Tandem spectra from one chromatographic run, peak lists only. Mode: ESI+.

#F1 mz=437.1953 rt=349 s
strong (>30%): 437.1934
medium (5-30%): 121.0643 137.1348 230.0013 279.1905 340.3244 349.1891 361.2778 414.4315 414.7711 421.3138 435.3567

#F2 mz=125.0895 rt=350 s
strong (>30%): 83.0613 125.0916
medium (5-30%): 115.9656

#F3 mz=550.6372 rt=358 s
strong (>30%): 550.6309
medium (5-30%): 119.0868 176.0658 184.8908 214.9395 259.2386 265.9795 298.3452 299.3470 316.7813 382.9333 384.7388 401.7978 489.3053
weak (<5%): 101.0733 216.9282 382.3607 542.2483

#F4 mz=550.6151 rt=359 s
strong (>30%): 298.3468 455.7603
medium (5-30%): 93.0371 119.0866 190.8964 211.9924 213.9803 248.8679 297.1025 381.3187 399.0407 410.6719 471.3612 483.9850 491.2010 505.3834 547.4963 548.4012

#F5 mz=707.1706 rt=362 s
strong (>30%): 707.1686
medium (5-30%): 177.0042 224.0655 361.0337 371.0988 372.0945 448.1140
weak (<5%): 107.9717 228.0373 297.0761 342.7744 344.0092 369.0237 386.7432 429.1021 595.2127 686.9617 703.2072

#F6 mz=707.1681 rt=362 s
strong (>30%): 707.1672
medium (5-30%): 223.0674 373.0982
weak (<5%): 226.0453 297.0815 299.0593 301.0608 355.0582 356.0741 357.0728 358.0764 359.0187 371.0995 372.1022 373.1336 374.0925 445.1230 447.1267

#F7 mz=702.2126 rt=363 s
strong (>30%): 223.0611 355.0693 359.0294 371.1015 429.0923 445.1248
medium (5-30%): 167.0582 239.0955 267.0035 281.0514 285.0064 299.0634 300.0525 341.0208 356.0685 357.0787 372.0991 447.1210

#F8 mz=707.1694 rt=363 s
strong (>30%): 707.1678
medium (5-30%): 372.0968 373.0999 447.1193
weak (<5%): 187.9036 267.0071 272.9760 298.0899 355.0860 356.0740 357.0591 358.0921 371.1016 445.1297 449.1171 532.3050 674.0354 685.9814

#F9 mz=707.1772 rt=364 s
strong (>30%): 707.1699
medium (5-30%): 190.9031 355.0679 357.0726 359.0400 372.1105 373.1020 431.0891
weak (<5%): 149.0923 249.0030 297.0849 344.0171 361.0337 402.8046 403.8109 516.5598 559.5050 703.5958

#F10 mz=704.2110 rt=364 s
strong (>30%): 281.0501 299.0618 355.0757 356.0812 357.0537 371.1005 373.1067 429.0876 445.1123 446.1241 447.1276 556.2567
medium (5-30%): 226.9576 267.0122 299.0417 301.0555 359.0302 536.6228

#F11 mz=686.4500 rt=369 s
strong (>30%): 125.1342 181.9952 190.8781 199.0301 216.9235 284.8134 304.7783 317.1813 351.2030 352.9903 353.1533 416.1266 482.0837 495.7539 513.3688 525.5840 629.4185 670.5157

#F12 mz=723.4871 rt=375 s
strong (>30%): 685.4348
medium (5-30%): 495.2596 551.3198 607.3976 663.4485 664.4554 686.4371 687.4393
weak (<5%): 196.8708 364.7898 497.2846 552.3274 721.2427

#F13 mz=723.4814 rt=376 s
strong (>30%): 685.4350 686.4389
medium (5-30%): 439.1978 551.3342 607.3855 663.4521 664.4541
weak (<5%): 495.2693 608.3861 687.4496 703.4321

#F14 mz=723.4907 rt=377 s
strong (>30%): 685.4353 686.4412
medium (5-30%): 607.3944 663.4607 664.4565 687.4390
weak (<5%): 439.1936 495.2686 551.3204

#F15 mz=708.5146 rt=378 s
strong (>30%): 495.2629 607.3884 663.4503 664.4577 708.5110
medium (5-30%): 137.9199 208.8889 383.1394 389.2277 439.2049 440.2098 551.3403 552.3242 561.1416 608.3865 665.3604 665.4597 668.1728

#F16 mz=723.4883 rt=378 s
strong (>30%): 685.4340
medium (5-30%): 495.2649 551.3307 607.3915 663.4520 664.4538 686.4387 687.4370
weak (<5%): 439.2023 608.3953

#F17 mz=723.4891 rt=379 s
strong (>30%): 685.4348 686.4385
medium (5-30%): 551.3288 607.3922 608.3973 663.4508 664.4615 687.4415
weak (<5%): 495.2701 552.3350 665.4609

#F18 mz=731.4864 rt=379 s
strong (>30%): 686.4418 687.4395 688.4581
medium (5-30%): 131.0711 190.9038 231.0142 350.1689 369.3356 370.3507 376.6663 445.2260 584.0159 615.5904 676.4267 686.3824 687.3010 687.4995 727.5483

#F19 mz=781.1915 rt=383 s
strong (>30%): 781.1854
medium (5-30%): 124.0835 225.0413 266.9983 297.0759 342.0060 355.0717 371.1013 372.1241 373.1020 410.0673 430.1086 437.1935 446.1153 447.1137 551.3883 663.4586 664.4401

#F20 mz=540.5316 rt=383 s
strong (>30%): 282.2797 283.2840 537.5342 538.5378 540.5385
medium (5-30%): 127.1541 171.9450 200.9581 256.2622 257.2659 281.2998 299.3054 300.3081 337.1703 354.2268 399.8034 520.5200 538.6060

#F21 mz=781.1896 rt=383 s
strong (>30%): 373.0964 781.1817
medium (5-30%): 223.0619 225.0622 285.0138 297.0872 299.0557 355.0717 356.0707 357.0669 371.1023 372.1054 431.0922 445.1220 446.1192 503.1071 504.1091 546.6407

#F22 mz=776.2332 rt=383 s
strong (>30%): 223.0650 299.0610 355.0712 357.0739 371.1035 445.1174 446.1245
medium (5-30%): 281.0526 285.0150 297.0782 356.0674 359.0306 372.1073 373.0953 429.0886 430.0990 431.0848 503.1070

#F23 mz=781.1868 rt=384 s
strong (>30%): 781.1872
medium (5-30%): 223.0612 299.0695 355.0736 356.0705 357.0638 371.1004 372.1010 430.0883 431.0945 446.1248 447.1123
weak (<5%): 297.0804 359.0374 373.0999 445.1216 503.1121 504.1113

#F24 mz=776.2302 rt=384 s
strong (>30%): 223.0606 299.0590 355.0703 359.0282 371.1005 372.1056
medium (5-30%): 266.9993 281.0528 297.0815 300.0618 341.0182 356.0728 357.0656 373.1020 429.0887 430.0866 445.1182 503.1035

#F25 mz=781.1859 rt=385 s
strong (>30%): 781.1855
medium (5-30%): 355.0690 356.0685 371.1013 372.1000 663.4534
weak (<5%): 226.0421 287.0087 299.0753 301.0520 357.0689 361.0281 373.0981 445.1204 446.1037 447.1266 521.1400 744.2043

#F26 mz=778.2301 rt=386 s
strong (>30%): 281.0549 297.0795 371.1033
medium (5-30%): 223.0668 224.0674 225.0452 266.9982 272.8620 282.0518 355.0834 356.0723 358.0609 359.0363 360.0302 372.0959 429.0952 447.1219 741.2034

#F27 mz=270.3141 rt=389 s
strong (>30%): 270.3142
medium (5-30%): 114.9405

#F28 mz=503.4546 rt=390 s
strong (>30%): 503.4597
medium (5-30%): 80.9498 216.9276 284.8101 287.8221 332.9271 333.8120 421.8009 459.3058 467.0594 501.4108
weak (<5%): 501.2718 501.5200

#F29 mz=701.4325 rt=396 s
strong (>30%): 701.4325
medium (5-30%): 128.8978 143.0674 180.9180 206.9039 208.8890 222.9759 286.9886 310.3186 325.1237 363.8611 369.3640 372.2433 519.3809 596.7844 608.6365 630.2184 661.0024

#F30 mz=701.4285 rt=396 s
strong (>30%): 701.4241
medium (5-30%): 115.9653 183.9654 209.0322 254.8229 335.0625 352.0854 355.0751 362.7993 374.8062 415.2061 431.0014 513.4317 560.5027 575.6595 659.8788 698.5238 698.9377

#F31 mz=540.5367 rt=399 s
strong (>30%): 282.2843 537.5351 540.5329
medium (5-30%): 120.9675 196.0747 219.0591 247.8595 262.9084 281.2910 284.2611 296.3227 299.3094 300.3129 311.2931 366.7826 470.7635 497.2917 538.5417

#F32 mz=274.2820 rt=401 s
strong (>30%): 80.9473 100.8797 189.0439 191.1028 247.0502 251.9116 256.2683

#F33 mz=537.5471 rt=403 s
strong (>30%): 282.2777 299.3040 489.8002
medium (5-30%): 141.0704 213.0492 250.9343 254.2507 256.2679 281.3010 283.3041 284.2928 289.8000 311.2968 325.7735 355.0675 363.7973 493.9807 535.3229

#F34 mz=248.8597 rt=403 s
strong (>30%): 124.0877 125.0852
medium (5-30%): 80.9487 82.9450 90.9786 148.0878 165.1137

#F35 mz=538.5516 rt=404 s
strong (>30%): 282.2823 299.3081
medium (5-30%): 83.0857 90.9664 274.7979 281.3008 283.2709 283.2899 284.2984 300.3093 309.9282 310.9087 311.2707 312.2991 342.7805 343.2216 382.3256 489.8210

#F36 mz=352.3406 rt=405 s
strong (>30%): 329.3243
medium (5-30%): 87.0632 111.1167 119.0922 143.1251 175.1513 181.0912 195.0959 217.1885 230.1406 241.2360 246.2323 272.8450 309.2962 311.3184 330.2764 330.3243 349.9612

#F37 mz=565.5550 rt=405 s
strong (>30%): 282.2786 299.3051 310.3124 565.5617
medium (5-30%): 100.1152 235.0693 281.2984 293.1242 300.3103 309.3259 311.3133 327.3413 328.3447 330.9985 349.1606 366.2890 475.1072 563.5454

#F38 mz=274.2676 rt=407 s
strong (>30%): 107.9667 272.3281

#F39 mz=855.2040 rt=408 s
strong (>30%): 355.0696 371.1005 855.2055
medium (5-30%): 223.0626 267.0000 282.0465 298.0879 356.0660 357.0648 358.0744 372.0997 373.0951 429.0882 430.0854 431.0856 445.1200 446.1193 447.1270

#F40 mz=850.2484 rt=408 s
strong (>30%): 297.0852 355.0730 356.0756 371.1016 372.1029 429.0895 445.1182
medium (5-30%): 223.0637 281.0481 357.0685 358.0584 359.0300 361.0295 373.0993 430.0873 447.1238 503.1077 504.1186

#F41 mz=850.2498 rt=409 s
strong (>30%): 281.0503 355.0721 356.0681 371.1017 429.0869
medium (5-30%): 223.0648 239.1011 297.0815 299.0603 341.0271 357.0633 359.0312 372.1076 373.0861 374.0970 430.0878 445.1234 446.1211

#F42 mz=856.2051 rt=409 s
strong (>30%): 856.2074
medium (5-30%): 147.0671 223.0785 224.0614 227.0341 281.0491 284.8082 286.9661 301.0651 341.0166 356.0702 358.0695 360.0308 371.1021 372.0999 373.0999 445.1129 446.1205

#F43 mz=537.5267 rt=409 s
strong (>30%): 256.2622 281.2930 282.2808 283.2787 537.5329
medium (5-30%): 123.1173 131.1095 277.1416 284.2699 299.3138 300.3077 311.3134 373.2884 426.8008 453.7877 454.7776 454.8099 535.3454

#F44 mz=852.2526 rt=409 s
strong (>30%): 223.0648 299.0631 355.0706 356.0683 371.1016 373.0977 429.0890 445.1174
medium (5-30%): 281.0497 285.0096 298.0924 341.0122 357.0657 359.0336 372.0984 430.0888 447.1154 503.1089

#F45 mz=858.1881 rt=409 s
strong (>30%): 855.2061 856.2138
medium (5-30%): 132.9922 271.1198 300.0719 302.0570 357.0602 358.0638 404.0062 424.9635 431.2031 448.1249 518.7410 525.6932 551.3443 582.1315 620.0415 855.8256

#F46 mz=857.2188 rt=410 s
strong (>30%): 855.1995
medium (5-30%): 186.9106 224.0684 288.0139 297.0817 299.0599 301.0581 346.1599 356.0752 375.0938 430.0813 570.7730 592.9724 708.7456 820.1730 853.1151 854.6893 854.9321

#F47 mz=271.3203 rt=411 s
strong (>30%): 186.2217 215.0883 254.2488 271.3164
medium (5-30%): 111.0820 152.1174 172.0901 173.0912

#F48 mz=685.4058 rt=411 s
strong (>30%): 145.9599 198.8857 321.1304 471.2808 481.5273 482.2098 500.4123 510.1172 512.3975 517.0825 553.3273 630.0320 641.1537 645.4546 683.0135

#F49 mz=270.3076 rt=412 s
strong (>30%): 186.2235
medium (5-30%): 197.1247

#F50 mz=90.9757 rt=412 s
strong (>30%): 88.0046
medium (5-30%): 83.9980 84.9463
weak (<5%): 79.0012

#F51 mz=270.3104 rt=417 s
strong (>30%): 156.9927 186.2251 187.9824

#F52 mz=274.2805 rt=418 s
strong (>30%): 274.2747
medium (5-30%): 272.9741 273.0997 273.1696 273.2239 274.0920

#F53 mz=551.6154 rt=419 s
strong (>30%): 211.2160 264.9140 282.2843 291.1303 298.3453 382.9734 384.9170 467.9337 518.2859 532.5131 534.4342 548.4929 549.4765 549.6216

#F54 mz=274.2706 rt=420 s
strong (>30%): 274.2737
medium (5-30%): 106.9533 193.9519 256.2562 257.2678
weak (<5%): 272.2625

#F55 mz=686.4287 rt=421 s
strong (>30%): 686.4357
medium (5-30%): 253.1054 318.2094 448.9909 486.9517 537.4639 546.7371 569.4445 647.3599 671.1583 683.5724 684.4207
weak (<5%): 683.4255

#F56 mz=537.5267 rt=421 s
strong (>30%): 282.2796 299.3051 537.5300
medium (5-30%): 179.1013 199.0612 246.8049 256.2604 290.1555 300.3119 311.2921 364.1755 399.0885 403.7306 414.8281 426.8050 485.4020 490.8088 518.4688

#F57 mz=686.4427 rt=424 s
strong (>30%): 686.4424
medium (5-30%): 101.0695 283.8503 293.1593 326.8719 458.0733 493.1869 512.3734 521.1104 541.4933 568.2612 641.5536 641.9781 683.3826 683.4506 683.5450

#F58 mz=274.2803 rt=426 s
strong (>30%): 272.2661 272.2995

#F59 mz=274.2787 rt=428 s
strong (>30%): 274.2752
medium (5-30%): 272.2624

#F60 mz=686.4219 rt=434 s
strong (>30%): 181.0820 197.9288 226.9509 297.0980 340.9408 341.0263 347.8919 356.0675 381.3054 399.2810 404.8372 522.2876 540.9245 629.3571 683.4564 684.0569 684.4353 684.7573

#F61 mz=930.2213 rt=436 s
strong (>30%): 117.9560 224.0641 225.0416 283.0446 297.0879 298.0835 355.0764 360.0815 371.0994 372.1184 373.1019 374.0914 491.4864 531.5079 704.6077 738.9266 877.7101 892.1982

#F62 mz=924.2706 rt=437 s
strong (>30%): 283.0470 355.0668 371.1011 372.1026 445.1168
medium (5-30%): 221.0818 266.9996 285.0116 299.0660 341.0222 356.0789 357.0692 361.0237 374.0928 429.0828 430.0817 431.0863 519.1367

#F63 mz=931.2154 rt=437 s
strong (>30%): 929.2209
medium (5-30%): 80.9482 160.0548 243.0553 355.0753 356.0581 359.0631 372.0986 373.1100 374.0978 430.0925 432.0622 432.0881 433.1028 448.1201 902.0930 928.2626 929.1431

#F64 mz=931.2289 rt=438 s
strong (>30%): 929.2266
medium (5-30%): 274.1092 299.0895 301.0599 355.0805 356.0617 357.0667 358.0603 371.1142 401.9788 431.1017 432.0903 618.9688 659.1504 715.1483 720.9438 745.6649 806.5554

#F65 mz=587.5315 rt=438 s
strong (>30%): 120.0800 190.9060 210.0859 251.1204 276.2043 290.9628 420.9518 431.1048 485.3600 497.1328 552.2598 584.2975 585.3561 585.4485
medium (5-30%): 274.9293 400.1348

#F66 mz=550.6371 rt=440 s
strong (>30%): 550.6302
medium (5-30%): 298.3449
weak (<5%): 80.9475 82.9453 193.1783 202.1644 210.1245 226.9480 275.1659 282.2826 296.3275 339.8624 341.8766 355.0612 490.5898 501.3272 508.8526 547.5312

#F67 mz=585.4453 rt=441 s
strong (>30%): 585.4524
medium (5-30%): 80.9472 216.9213 226.9602 227.1214 248.8631 291.1224 372.8532 375.9380 378.3091 415.9817 509.3736 528.6829 537.5403 581.2661 582.5479
weak (<5%): 270.0502 489.8279

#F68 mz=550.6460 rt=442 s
strong (>30%): 298.3445
medium (5-30%): 82.9467 121.0630 150.1066 299.3516 337.2729 368.9931 425.2781 441.3857 477.5811 488.4373 536.4809 549.0157

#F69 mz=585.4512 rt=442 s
strong (>30%): 585.4484
medium (5-30%): 90.9764 243.0591 250.9027 256.2669 276.9314 283.8372 306.8223 313.0251 316.2565 352.8891 376.8767 414.9359 519.0284 529.9765 568.4701 582.3872 582.9155

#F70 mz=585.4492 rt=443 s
strong (>30%): 585.4557
medium (5-30%): 80.9498 82.9447 148.9354 191.0306 216.8853 226.9526 250.0608 302.7956 315.1371 333.8626 372.7640 400.7426 458.7839 469.3396 480.8499 485.7239 542.9964

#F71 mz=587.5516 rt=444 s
strong (>30%): 585.4525 587.5569
medium (5-30%): 80.9479 82.9468 132.0861 190.0393 270.8593 283.2641 284.9922 553.0339 566.5496
weak (<5%): 137.9663 163.0729 226.9538 294.8901 300.1450 420.8906 474.3385

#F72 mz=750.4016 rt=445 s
strong (>30%): 709.3785 710.3743 711.3779
medium (5-30%): 216.9254 335.6990 395.1454 437.2233 448.7366 471.1450 488.6996 523.2214 614.8201 693.3562 694.3199 710.4185 712.3860 746.7313 750.4120

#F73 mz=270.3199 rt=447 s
strong (>30%): 123.0934 140.0676 159.1977 224.0503 254.2503

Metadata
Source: Homo sapiens
MS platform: maXis
Preparation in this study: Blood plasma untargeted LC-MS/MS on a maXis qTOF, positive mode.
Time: 300 min after dosing
Method: LC-MS/MS positive mode maXis
Clinical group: after antibiotics
Material: blood plasma
Treatment: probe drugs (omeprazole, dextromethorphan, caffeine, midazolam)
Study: INN - Drug Metabolism Blood
Repository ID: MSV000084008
